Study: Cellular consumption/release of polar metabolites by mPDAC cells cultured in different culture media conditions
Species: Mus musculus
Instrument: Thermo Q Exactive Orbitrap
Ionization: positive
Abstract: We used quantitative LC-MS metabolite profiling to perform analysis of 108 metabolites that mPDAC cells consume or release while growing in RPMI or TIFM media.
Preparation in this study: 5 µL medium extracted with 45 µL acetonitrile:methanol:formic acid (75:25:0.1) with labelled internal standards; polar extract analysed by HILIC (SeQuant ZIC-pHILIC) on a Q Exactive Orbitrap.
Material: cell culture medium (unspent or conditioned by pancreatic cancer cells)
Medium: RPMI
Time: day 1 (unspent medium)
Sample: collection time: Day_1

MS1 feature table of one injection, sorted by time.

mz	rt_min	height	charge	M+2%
159.637	9.79	5.2e5	-	-
168.776	9.79	4.4e5	-	-
152.945	9.79	3.5e5	-	-
179.950	9.79	2.9e5	-	-
151.048	9.81	6.6e5	-	-
75.032	9.81	6.2e5	-	-
232.649	9.81	5.0e5	-	-
79.115	9.81	4.2e5	-	-
74.241	9.81	3.7e5	-	-
85.222	9.81	3.6e5	-	-
506.438	9.81	3.6e5	-	-
115.977	9.81	3.6e5	-	-
86.032	9.81	3.6e5	-	-
411.564	9.81	3.4e5	-	-
437.015	9.81	3.3e5	-	-
74.247	9.81	2.6e5	-	-
350.412	9.83	6.6e5	-	-
384.584	9.83	4.9e5	-	-
754.053	9.83	4.7e5	-	-
162.562	9.83	4.7e5	-	-
85.228	9.83	4.6e5	-	-
184.731	9.83	4.6e5	-	-
115.618	9.83	4.5e5	-	-
128.709	9.83	4.3e5	-	-
201.665	9.83	4.0e5	-	-
119.962	9.83	3.8e5	-	-
105.999	9.83	3.7e5	-	-
98.952	9.83	3.5e5	-	-
141.667	9.83	3.5e5	-	-
102.889	9.83	3.4e5	-	-
237.907	9.83	3.2e5	-	-
113.241	9.83	3.1e5	-	-
72.399	9.83	2.5e5	-	-
98.824	9.85	6.2e5	-	-
109.809	9.85	5.5e5	-	-
256.782	9.85	5.1e5	-	-
216.328	9.85	5.0e5	-	-
211.764	9.85	5.0e5	-	-
250.887	9.85	4.9e5	-	-
85.207	9.85	4.9e5	-	-
